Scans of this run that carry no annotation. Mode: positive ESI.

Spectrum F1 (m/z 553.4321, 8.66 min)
313.179 100%;
314.178 19%;
142.936 19%;
551.457 12%;
550.633 12%;
551.635 8%;
315.179 7%;
301.300 6%;
81.005 6%;
237.110 6%;
149.126 5%;
165.093 5%;
278.326 5%;
511.297 5%

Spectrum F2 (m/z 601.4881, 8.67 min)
317.173 100%;
318.174 32%;
599.481 15%;
319.225 8%;
315.158 7%;
226.951 7%;
345.206 7%;
343.220 6%;
598.469 6%;
119.087 6%;
289.158 6%;
159.000 5%;
195.097 5%;
365.163 5%

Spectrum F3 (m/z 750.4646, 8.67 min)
709.381 100%;
710.384 50%;
711.382 45%;
693.348 17%;
712.385 14%;
694.350 13%;
331.142 13%;
669.458 11%;
685.444 10%;
748.514 10%;
747.522 10%;
164.917 9%;
489.178 9%;
695.347 9%

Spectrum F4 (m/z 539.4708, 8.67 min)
469.330 100%;
537.398 95%;
471.349 93%;
282.277 61%;
134.999 58%;
226.955 55%;
184.893 54%;
158.970 52%;
265.967 51%;
535.788 49%;
536.327 49%;
536.612 48%;
273.187 47%;
479.413 47%

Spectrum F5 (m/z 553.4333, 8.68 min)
313.181 100%;
314.184 26%;
263.201 7%;
315.179 6%;
298.352 4%

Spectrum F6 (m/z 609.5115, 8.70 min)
607.441 100%;
606.461 67%;
607.927 58%;
165.129 49%;
228.124 46%;
256.071 43%;
285.171 43%;
607.561 43%;
300.190 42%;
255.244 41%;
606.509 41%;
211.100 40%;
529.350 40%;
590.063 40%

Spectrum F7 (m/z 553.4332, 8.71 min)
313.180 100%;
314.183 28%;
551.465 21%;
550.617 14%;
142.936 12%;
263.196 12%;
315.181 10%;
130.164 8%;
290.265 7%;
261.143 7%;
291.299 7%;
129.989 6%;
207.166 6%;
118.874 6%

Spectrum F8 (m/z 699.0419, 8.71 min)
669.468 100%;
697.481 95%;
226.951 79%;
696.486 53%;
696.529 43%;
311.300 40%;
149.092 35%;
696.965 33%;
676.781 32%;
695.523 32%;
386.358 31%;
696.167 29%;
562.040 28%;
697.135 28%

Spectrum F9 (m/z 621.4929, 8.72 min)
619.451 100%;
619.492 44%;
164.919 39%;
211.095 32%;
313.197 27%;
433.341 27%;
457.188 22%;
375.210 18%;
570.036 18%;
108.093 17%;
599.730 17%;
150.150 17%;
239.022 16%;
552.380 16%

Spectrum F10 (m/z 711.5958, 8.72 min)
643.429 100%;
233.076 53%;
232.905 52%;
429.279 37%;
644.432 31%;
142.936 29%;
197.010 28%;
365.136 26%;
709.978 26%;
708.503 23%;
164.921 22%;
401.229 22%;
265.964 22%;
551.326 22%

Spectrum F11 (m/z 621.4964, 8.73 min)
619.450 100%;
164.922 63%;
211.091 58%;
129.985 36%;
364.221 35%;
553.375 33%;
618.487 31%;
135.078 27%;
433.341 27%;
209.080 26%;
183.105 25%;
295.195 25%;
142.937 24%;
212.089 24%

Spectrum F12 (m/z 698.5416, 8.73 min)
226.953 100%;
695.489 85%;
695.539 78%;
696.484 73%;
430.918 69%;
696.977 65%;
362.923 64%;
695.592 64%;
696.525 63%;
158.958 50%;
695.989 44%;
417.218 42%;
653.416 40%;
391.983 36%

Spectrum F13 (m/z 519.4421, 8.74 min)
263.162 100%;
108.090 15%;
418.260 14%;
264.161 13%;
270.332 13%;
516.372 13%;
122.091 13%;
159.073 13%;
193.127 12%;
226.948 12%;
264.184 12%;
133.102 11%;
264.265 11%;
301.210 11%

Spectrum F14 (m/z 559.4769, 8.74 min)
275.162 100%;
261.144 25%;
276.164 19%;
557.438 18%;
200.190 17%;
120.982 14%;
229.029 14%;
263.968 14%;
320.242 13%;
408.215 13%;
276.210 13%;
305.133 12%;
371.038 12%;
223.085 12%

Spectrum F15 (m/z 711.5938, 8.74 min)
643.430 100%;
709.531 54%;
164.922 50%;
644.422 48%;
232.905 44%;
365.139 44%;
708.506 43%;
686.138 42%;
708.552 42%;
675.467 41%;
645.423 38%;
226.949 34%;
707.559 33%;
459.284 31%

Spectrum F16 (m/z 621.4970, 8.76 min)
619.455 100%;
164.919 69%;
433.340 67%;
618.480 53%;
341.266 51%;
366.208 50%;
434.352 45%;
166.132 44%;
275.179 43%;
557.414 42%;
158.957 41%;
95.089 39%;
271.160 39%;
280.136 39%

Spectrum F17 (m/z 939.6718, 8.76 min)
683.372 100%;
226.949 65%;
233.116 58%;
203.058 54%;
615.451 53%;
521.299 49%;
684.371 49%;
594.369 44%;
361.191 44%;
123.117 43%;
511.336 43%;
337.284 42%;
921.398 42%;
683.984 41%

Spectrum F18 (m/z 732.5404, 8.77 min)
698.985 100%;
698.486 92%;
699.495 54%;
699.996 41%;
732.535 40%;
729.523 32%;
730.535 24%;
728.567 21%;
362.924 17%;
226.968 16%;
700.475 15%;
730.000 14%;
158.963 13%;
731.021 13%

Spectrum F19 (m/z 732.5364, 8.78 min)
698.485 100%;
698.990 78%;
699.486 25%;
699.994 21%;
226.951 16%;
732.541 16%;
730.550 14%;
729.522 10%;
729.578 9%;
700.489 7%;
698.604 7%;
419.241 6%;
596.413 6%;
430.917 6%

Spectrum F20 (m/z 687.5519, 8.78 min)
685.436 100%;
685.508 90%;
683.968 90%;
684.464 35%;
173.154 34%;
401.228 33%;
214.158 29%;
301.226 25%;
429.291 21%;
667.124 21%;
271.925 21%;
231.199 20%;
164.923 18%;
683.570 18%

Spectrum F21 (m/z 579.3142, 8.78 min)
164.921 100%;
576.435 21%;
577.439 21%;
577.378 12%;
64.016 11%;
158.963 10%;
180.093 10%;
166.938 9%;
238.125 9%;
173.025 9%;
90.977 8%;
447.301 8%;
373.651 8%;
542.354 8%

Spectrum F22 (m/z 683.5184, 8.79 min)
401.229 100%;
681.519 37%;
403.251 33%;
681.511 25%;
402.236 21%;
214.153 20%;
545.425 19%;
681.972 18%;
226.949 18%;
185.128 17%;
674.811 16%;
487.322 16%;
645.455 15%;
132.990 15%

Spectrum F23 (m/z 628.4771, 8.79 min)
317.169 100%;
625.396 72%;
626.444 66%;
226.952 48%;
345.206 46%;
164.921 44%;
603.750 39%;
625.944 37%;
398.443 35%;
333.156 35%;
227.959 34%;
305.214 33%;
199.129 32%;
542.187 30%

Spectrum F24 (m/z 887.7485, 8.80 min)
226.953 100%;
164.919 81%;
885.643 81%;
631.406 75%;
884.650 67%;
271.914 61%;
602.338 55%;
599.359 52%;
631.454 52%;
632.410 49%;
884.553 47%;
441.404 45%;
679.453 45%;
151.078 42%

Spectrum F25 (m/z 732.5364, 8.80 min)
698.486 100%;
698.992 83%;
699.492 36%;
699.999 21%;
732.533 14%;
226.950 10%;
729.582 7%;
730.520 7%;
700.494 6%;
430.916 5%;
559.450 5%;
699.106 5%;
729.516 5%;
728.511 4%

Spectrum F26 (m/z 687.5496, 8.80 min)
685.494 100%;
683.968 94%;
685.449 88%;
684.477 66%;
401.228 55%;
403.239 52%;
214.156 44%;
231.197 42%;
683.484 37%;
226.951 33%;
185.138 30%;
289.243 30%;
566.897 29%;
173.157 29%

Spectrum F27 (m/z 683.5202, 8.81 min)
401.229 100%;
402.228 57%;
681.479 53%;
680.510 43%;
173.156 43%;
681.535 43%;
681.462 43%;
231.197 35%;
399.214 33%;
214.156 32%;
617.420 31%;
261.148 30%;
680.518 30%;
174.157 25%

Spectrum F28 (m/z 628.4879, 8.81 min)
345.202 100%;
625.446 88%;
343.190 77%;
625.414 75%;
625.936 74%;
626.427 56%;
594.904 54%;
191.151 52%;
617.756 52%;
352.914 45%;
570.055 44%;
581.286 44%;
623.959 44%;
231.216 43%

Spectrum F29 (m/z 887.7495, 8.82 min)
885.638 100%;
226.953 62%;
265.960 44%;
629.403 36%;
635.366 36%;
559.469 36%;
698.488 34%;
603.353 34%;
545.436 32%;
631.416 31%;
883.686 31%;
584.425 29%;
630.410 29%;
311.706 29%

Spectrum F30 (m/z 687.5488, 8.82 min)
685.436 100%;
685.498 66%;
173.154 46%;
683.969 40%;
684.469 36%;
617.428 33%;
401.231 32%;
231.197 28%;
214.150 28%;
429.280 27%;
487.392 27%;
683.469 24%;
185.134 24%;
174.152 22%

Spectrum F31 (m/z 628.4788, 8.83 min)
624.933 100%;
345.200 86%;
626.479 78%;
226.950 71%;
626.438 71%;
413.370 68%;
626.937 68%;
563.328 64%;
227.137 55%;
625.519 55%;
625.454 54%;
288.192 52%;
153.128 50%;
351.261 50%

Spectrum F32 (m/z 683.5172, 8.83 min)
401.230 100%;
681.473 100%;
231.191 58%;
214.159 54%;
267.125 53%;
681.576 51%;
173.158 47%;
366.140 46%;
680.769 46%;
619.451 46%;
679.535 46%;
164.921 41%;
203.184 41%;
681.811 40%

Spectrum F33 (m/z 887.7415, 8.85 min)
885.628 100%;
885.665 73%;
379.207 63%;
884.682 57%;
226.950 55%;
365.125 49%;
409.268 48%;
815.575 48%;
718.820 47%;
543.326 46%;
884.619 45%;
631.416 44%;
647.401 44%;
748.564 44%

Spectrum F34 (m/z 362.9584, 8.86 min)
226.950 100%;
158.964 58%;
361.225 43%;
205.247 36%;
361.239 36%;
191.068 32%;
275.150 32%;
295.205 30%;
243.102 29%;
253.123 28%;
227.941 27%;
236.985 25%;
343.872 25%;
345.171 25%

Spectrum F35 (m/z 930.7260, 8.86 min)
927.646 100%;
927.706 77%;
226.955 72%;
928.648 57%;
926.754 52%;
926.640 47%;
255.184 47%;
392.070 43%;
483.068 39%;
164.917 37%;
265.962 36%;
401.975 36%;
750.506 36%;
193.122 35%

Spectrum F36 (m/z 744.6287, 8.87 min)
485.287 100%;
265.957 91%;
487.331 86%;
741.561 79%;
158.968 73%;
709.381 61%;
741.526 60%;
698.978 59%;
197.974 59%;
320.235 54%;
488.314 49%;
712.452 46%;
131.928 46%;
677.522 46%

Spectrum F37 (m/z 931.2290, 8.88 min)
929.677 100%;
928.680 67%;
927.718 47%;
226.947 45%;
927.658 43%;
928.633 39%;
362.920 38%;
389.275 28%;
185.145 27%;
779.482 27%;
928.323 27%;
605.382 26%;
859.627 26%;
689.957 25%

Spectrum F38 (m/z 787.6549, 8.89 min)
226.954 100%;
531.361 87%;
698.965 75%;
785.590 68%;
503.297 62%;
671.473 62%;
529.361 61%;
785.550 60%;
699.475 56%;
668.956 47%;
567.351 43%;
499.269 41%;
734.010 41%;
207.169 40%

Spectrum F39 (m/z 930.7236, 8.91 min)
927.678 100%;
928.691 87%;
928.645 56%;
362.932 42%;
333.217 33%;
431.367 32%;
927.793 31%;
352.891 29%;
791.624 27%;
928.767 27%;
444.069 27%;
338.169 26%;
430.916 26%;
698.467 26%

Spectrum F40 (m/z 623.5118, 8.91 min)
211.093 100%;
212.093 38%;
395.365 32%;
396.363 30%;
91.914 19%;
621.482 18%;
357.207 16%;
620.447 16%;
133.101 15%;
135.147 15%;
256.153 15%;
352.215 14%;
620.526 14%;
311.302 14%

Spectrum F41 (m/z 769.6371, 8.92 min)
226.949 100%;
498.895 59%;
767.603 57%;
698.989 45%;
362.924 38%;
767.545 35%;
699.502 32%;
430.910 31%;
265.962 29%;
483.291 24%;
566.897 22%;
158.965 21%;
766.563 21%;
698.490 20%

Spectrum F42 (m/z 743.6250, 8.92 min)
485.289 100%;
741.527 57%;
265.968 40%;
158.974 38%;
486.299 31%;
226.953 30%;
487.319 28%;
429.329 28%;
740.530 28%;
742.029 28%;
725.510 27%;
740.883 25%;
575.245 24%;
534.467 23%

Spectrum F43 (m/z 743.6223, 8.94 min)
265.963 100%;
485.290 91%;
226.947 48%;
741.527 47%;
486.305 44%;
347.205 38%;
205.084 38%;
383.225 38%;
689.487 37%;
245.154 35%;
235.127 35%;
377.245 35%;
557.404 35%;
459.280 34%

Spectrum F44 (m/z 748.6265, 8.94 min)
746.529 100%;
745.553 97%;
709.381 96%;
744.554 71%;
226.953 56%;
710.378 55%;
746.188 39%;
711.363 36%;
685.430 35%;
746.037 32%;
169.090 28%;
745.062 27%;
620.534 25%;
342.199 25%

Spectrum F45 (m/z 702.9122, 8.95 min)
698.986 100%;
699.488 88%;
226.951 37%;
699.984 32%;
417.220 25%;
700.558 20%;
698.485 19%;
158.963 18%;
700.486 17%;
265.967 11%;
700.990 8%;
699.343 8%;
699.249 8%;
687.472 7%

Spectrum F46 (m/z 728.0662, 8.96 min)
726.497 100%;
685.437 51%;
724.831 48%;
698.487 43%;
725.506 43%;
725.164 37%;
262.252 34%;
725.828 28%;
726.312 23%;
724.580 23%;
726.006 21%;
593.448 20%;
546.508 19%;
708.576 18%

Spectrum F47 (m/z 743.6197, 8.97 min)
485.285 100%;
741.528 70%;
129.988 52%;
740.553 44%;
740.015 37%;
265.966 35%;
660.448 33%;
301.207 32%;
642.466 32%;
307.196 32%;
486.300 31%;
163.030 31%;
60.048 30%;
195.122 30%

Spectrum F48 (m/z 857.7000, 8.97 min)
226.950 100%;
855.216 80%;
855.616 79%;
855.700 77%;
429.258 50%;
854.589 48%;
158.957 47%;
120.984 45%;
680.436 39%;
345.178 37%;
748.506 37%;
810.448 37%;
536.280 36%;
728.496 36%

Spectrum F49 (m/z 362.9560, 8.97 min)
226.954 100%;
361.224 70%;
163.081 45%;
319.225 44%;
153.802 43%;
109.099 41%;
180.108 41%;
278.249 41%;
161.020 40%;
232.078 40%;
237.113 40%;
272.993 38%;
275.156 37%;
158.966 36%

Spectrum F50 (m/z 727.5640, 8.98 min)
725.169 100%;
685.430 67%;
725.493 64%;
723.562 53%;
698.490 41%;
724.574 37%;
291.156 36%;
725.566 31%;
417.228 31%;
686.443 30%;
724.837 30%;
706.143 28%;
262.254 27%;
688.438 27%

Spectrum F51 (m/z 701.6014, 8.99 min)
698.988 100%;
698.487 86%;
699.507 46%;
226.952 41%;
362.925 25%;
430.916 18%;
699.986 10%;
415.200 9%;
158.962 7%;
265.962 7%;
361.233 7%;
615.490 6%;
698.178 6%;
670.715 6%

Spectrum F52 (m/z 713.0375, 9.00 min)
265.959 100%;
710.493 86%;
226.952 52%;
173.155 50%;
686.796 50%;
710.536 44%;
679.007 38%;
710.990 38%;
711.497 38%;
644.490 35%;
710.214 35%;
645.456 33%;
255.060 33%;
460.941 32%

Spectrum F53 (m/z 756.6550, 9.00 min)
727.509 100%;
754.522 52%;
265.969 38%;
754.595 38%;
726.491 36%;
226.949 36%;
485.345 36%;
755.009 36%;
753.570 34%;
728.491 28%;
262.248 27%;
401.237 27%;
686.463 26%;
175.034 25%

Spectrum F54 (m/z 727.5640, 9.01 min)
723.573 100%;
724.834 99%;
725.168 87%;
725.507 82%;
706.812 63%;
724.502 58%;
725.582 58%;
685.431 56%;
725.979 52%;
705.813 50%;
724.577 50%;
698.980 41%;
686.444 40%;
226.952 38%

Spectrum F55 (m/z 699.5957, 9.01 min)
226.950 100%;
158.963 79%;
417.226 69%;
697.511 44%;
361.235 38%;
311.295 32%;
415.205 29%;
662.946 27%;
696.971 25%;
696.486 24%;
430.306 23%;
242.852 23%;
319.251 22%;
159.000 21%

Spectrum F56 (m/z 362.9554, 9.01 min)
226.952 100%;
158.962 52%;
129.987 51%;
294.935 47%;
361.274 47%;
328.220 37%;
361.207 33%;
159.118 31%;
361.234 30%;
191.063 29%;
264.136 26%;
345.112 26%;
316.202 25%;
283.063 23%

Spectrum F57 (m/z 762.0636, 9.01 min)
727.507 100%;
728.011 55%;
759.554 36%;
760.552 28%;
728.511 21%;
226.956 16%;
728.998 16%;
267.157 15%;
758.577 14%;
733.490 13%;
725.503 11%;
758.832 10%;
401.947 10%;
728.076 10%

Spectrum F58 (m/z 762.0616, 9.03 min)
727.506 100%;
728.008 74%;
728.511 29%;
729.015 27%;
759.524 13%;
759.562 11%;
760.548 11%;
226.950 11%;
726.499 9%;
729.530 8%;
758.519 8%;
728.145 7%;
727.880 7%;
760.076 6%

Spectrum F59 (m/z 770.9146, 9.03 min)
226.952 100%;
485.288 18%;
158.966 13%;
227.958 13%;
487.305 12%;
727.991 12%;
767.614 12%;
362.931 11%;
767.571 11%;
716.130 11%;
313.274 11%;
129.990 11%;
294.940 11%;
315.181 11%

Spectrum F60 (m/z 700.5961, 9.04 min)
417.224 100%;
698.488 74%;
226.952 54%;
698.998 52%;
158.965 40%;
361.225 30%;
418.224 28%;
419.238 24%;
259.154 19%;
697.548 19%;
418.254 17%;
429.292 16%;
362.930 16%;
265.217 16%

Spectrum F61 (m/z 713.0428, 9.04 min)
709.570 100%;
371.240 96%;
231.198 86%;
265.958 81%;
429.255 80%;
682.483 80%;
710.490 74%;
173.155 70%;
214.159 68%;
710.532 68%;
686.469 67%;
226.952 62%;
710.787 62%;
497.861 59%

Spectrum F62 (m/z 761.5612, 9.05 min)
727.507 100%;
728.010 55%;
728.508 36%;
761.555 14%;
729.000 6%;
759.531 6%;
226.952 5%;
758.574 5%;
727.055 5%;
758.500 4%;
719.812 4%;
265.968 4%

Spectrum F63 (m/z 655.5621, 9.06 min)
653.442 100%;
226.949 75%;
158.970 65%;
653.499 56%;
131.009 55%;
397.225 52%;
585.435 51%;
129.989 50%;
628.776 50%;
163.070 49%;
91.055 48%;
624.485 47%;
459.303 45%;
653.108 45%

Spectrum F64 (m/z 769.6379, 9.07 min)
226.953 100%;
158.961 51%;
767.540 50%;
430.914 42%;
767.588 39%;
362.925 33%;
727.497 33%;
768.041 26%;
265.963 25%;
728.012 22%;
294.947 21%;
361.225 19%;
498.909 19%;
566.894 17%

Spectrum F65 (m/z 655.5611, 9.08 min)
653.477 100%;
653.151 67%;
195.125 63%;
245.232 63%;
376.304 62%;
457.226 61%;
652.994 61%;
232.906 56%;
485.343 56%;
199.095 55%;
439.158 55%;
391.286 54%;
399.280 54%;
428.307 54%

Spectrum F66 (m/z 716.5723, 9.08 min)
713.493 100%;
173.157 65%;
214.156 48%;
712.984 47%;
713.553 46%;
714.564 42%;
185.133 40%;
115.110 36%;
117.091 34%;
289.237 33%;
231.195 25%;
226.952 23%;
647.482 23%;
712.490 23%

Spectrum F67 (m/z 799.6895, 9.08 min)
728.009 100%;
797.616 66%;
796.544 39%;
226.951 37%;
728.525 32%;
796.592 30%;
545.347 29%;
543.344 25%;
430.911 24%;
545.313 23%;
727.493 23%;
795.582 23%;
797.549 23%;
785.809 22%

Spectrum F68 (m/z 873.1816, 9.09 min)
869.624 100%;
871.671 91%;
869.669 71%;
870.663 71%;
870.605 71%;
870.615 64%;
871.580 61%;
226.948 46%;
430.914 44%;
873.183 41%;
362.924 37%;
265.962 32%;
498.899 31%;
469.930 28%

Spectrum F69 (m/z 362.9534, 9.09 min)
158.962 100%;
226.951 63%;
243.103 32%;
361.268 31%;
149.046 25%;
172.191 23%;
303.246 22%;
361.162 21%;
318.224 21%;
90.975 20%;
198.136 18%;
305.144 18%;
250.123 18%;
317.212 18%

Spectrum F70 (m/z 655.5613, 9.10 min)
345.199 100%;
285.124 98%;
158.957 95%;
243.121 95%;
653.472 95%;
476.343 90%;
619.544 90%;
216.924 88%;
237.162 88%;
164.105 83%;
653.125 83%;
333.177 81%;
245.104 80%;
625.563 80%

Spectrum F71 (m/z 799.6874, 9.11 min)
797.606 100%;
728.008 92%;
727.515 74%;
545.373 47%;
265.960 45%;
660.443 45%;
795.630 42%;
226.951 40%;
728.502 38%;
547.405 34%;
664.446 32%;
797.761 31%;
227.952 31%;
394.842 31%

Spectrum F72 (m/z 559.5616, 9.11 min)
557.464 100%;
557.907 52%;
290.959 50%;
249.139 49%;
57.898 48%;
557.419 45%;
236.990 43%;
285.006 43%;
282.965 41%;
513.389 41%;
158.962 40%;
288.917 39%;
301.224 39%;
556.396 39%

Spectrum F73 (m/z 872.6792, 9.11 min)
362.926 100%;
226.948 92%;
870.652 68%;
869.652 63%;
265.962 60%;
870.604 53%;
158.966 51%;
401.943 48%;
868.600 47%;
469.931 46%;
319.740 44%;
430.910 44%;
870.821 44%;
870.695 43%

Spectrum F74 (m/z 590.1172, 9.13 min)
521.410 100%;
226.953 78%;
587.471 75%;
586.397 73%;
588.373 66%;
233.180 60%;
587.534 60%;
97.862 58%;
266.244 56%;
340.880 53%;
222.975 52%;
264.162 52%;
452.671 52%;
159.120 51%

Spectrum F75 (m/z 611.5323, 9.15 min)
609.511 100%;
609.404 72%;
608.950 49%;
590.073 42%;
609.440 41%;
226.976 40%;
466.805 37%;
589.393 37%;
589.760 37%;
198.083 37%;
291.187 37%;
303.161 37%;
607.430 37%;
361.403 35%

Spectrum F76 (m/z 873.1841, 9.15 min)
871.621 100%;
265.964 89%;
226.953 71%;
871.661 71%;
362.921 65%;
870.654 57%;
869.642 48%;
469.927 42%;
294.939 38%;
702.846 31%;
870.744 31%;
430.913 30%;
871.066 30%;
559.364 29%

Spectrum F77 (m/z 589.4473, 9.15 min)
586.471 100%;
587.419 89%;
587.481 89%;
158.965 88%;
359.897 86%;
181.085 82%;
365.133 77%;
310.321 75%;
557.402 74%;
585.075 73%;
586.922 73%;
391.193 71%;
587.559 67%;
106.924 66%

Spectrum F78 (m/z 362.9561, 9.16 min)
158.964 100%;
226.951 52%;
169.096 44%;
361.411 42%;
278.140 39%;
360.234 38%;
361.217 38%;
361.349 38%;
272.232 37%;
361.228 36%;
216.251 35%;
133.822 33%;
163.083 33%;
159.960 31%

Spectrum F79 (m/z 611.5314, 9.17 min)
608.933 100%;
609.417 95%;
329.215 94%;
608.490 71%;
139.076 69%;
589.577 66%;
283.261 62%;
451.961 61%;
590.081 61%;
541.415 58%;
589.720 58%;
184.888 56%;
574.398 56%;
609.942 56%

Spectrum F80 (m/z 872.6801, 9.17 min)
869.666 100%;
870.672 96%;
362.927 96%;
869.633 87%;
226.949 83%;
430.945 46%;
265.963 41%;
129.986 40%;
158.962 40%;
870.766 40%;
559.526 39%;
401.938 37%;
868.637 34%;
430.911 32%

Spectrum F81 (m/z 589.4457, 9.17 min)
587.521 100%;
587.466 90%;
587.548 72%;
587.445 53%;
320.870 51%;
457.244 47%;
586.910 45%;
321.272 45%;
366.129 44%;
398.273 44%;
265.952 41%;
387.927 40%;
550.415 40%;
385.913 39%

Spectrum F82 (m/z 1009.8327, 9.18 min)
226.951 100%;
158.967 22%;
668.504 20%;
605.906 20%;
469.926 19%;
778.976 19%;
562.295 19%;
327.850 18%;
517.300 18%;
1005.734 18%;
1007.690 18%;
779.581 18%;
477.235 17%;
293.098 15%

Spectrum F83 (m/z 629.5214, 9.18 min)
627.471 100%;
317.173 66%;
559.382 55%;
627.942 55%;
226.952 48%;
559.431 47%;
619.809 38%;
158.967 36%;
347.225 35%;
423.033 35%;
626.454 35%;
627.424 35%;
283.263 35%;
569.415 34%

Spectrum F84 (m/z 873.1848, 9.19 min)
226.952 100%;
871.659 63%;
870.677 39%;
265.962 39%;
869.655 36%;
871.562 31%;
362.920 29%;
430.904 27%;
870.600 25%;
401.937 24%;
158.965 23%;
339.165 23%;
793.494 20%;
605.911 19%

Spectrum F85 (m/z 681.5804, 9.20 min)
401.228 100%;
365.136 26%;
402.226 25%;
679.549 20%;
226.953 14%;
648.900 14%;
502.094 13%;
338.100 13%;
243.224 12%;
602.416 11%;
366.139 11%;
265.959 11%;
265.985 10%;
203.065 10%

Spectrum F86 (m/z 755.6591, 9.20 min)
727.505 100%;
226.951 99%;
753.581 96%;
265.962 91%;
753.266 63%;
752.513 57%;
430.912 53%;
754.051 51%;
486.914 47%;
495.313 46%;
728.525 46%;
730.394 46%;
445.314 45%;
752.588 45%

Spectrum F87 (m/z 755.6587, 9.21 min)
753.609 100%;
753.568 90%;
753.529 78%;
226.951 68%;
265.962 62%;
158.962 61%;
727.512 51%;
752.590 43%;
706.827 35%;
720.473 34%;
730.496 33%;
574.397 31%;
174.157 30%;
503.267 30%

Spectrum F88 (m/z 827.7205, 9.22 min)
158.963 100%;
226.948 89%;
265.958 80%;
825.635 78%;
129.987 49%;
824.653 49%;
283.063 41%;
340.165 41%;
433.944 41%;
691.150 40%;
463.293 39%;
505.312 39%;
589.368 39%;
690.329 39%

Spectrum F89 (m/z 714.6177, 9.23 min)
711.576 100%;
711.494 72%;
711.999 66%;
429.263 56%;
712.565 56%;
265.965 40%;
712.491 39%;
430.909 37%;
647.989 35%;
683.481 32%;
372.311 31%;
283.197 30%;
711.117 30%;
359.278 29%

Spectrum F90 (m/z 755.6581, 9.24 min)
753.622 100%;
753.580 81%;
753.007 49%;
753.489 47%;
499.363 46%;
503.289 45%;
751.577 44%;
362.921 43%;
426.220 43%;
752.202 42%;
366.127 41%;
285.155 40%;
184.062 39%;
712.387 39%

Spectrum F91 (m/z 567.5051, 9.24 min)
226.952 100%;
158.966 62%;
97.066 26%;
565.393 24%;
104.920 23%;
499.377 22%;
564.418 22%;
90.983 21%;
279.159 21%;
563.484 20%;
277.169 19%;
565.515 18%;
84.116 18%;
229.186 17%

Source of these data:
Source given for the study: LapTop
Mass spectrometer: maXis
Study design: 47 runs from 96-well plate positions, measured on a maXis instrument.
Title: LapTop v2
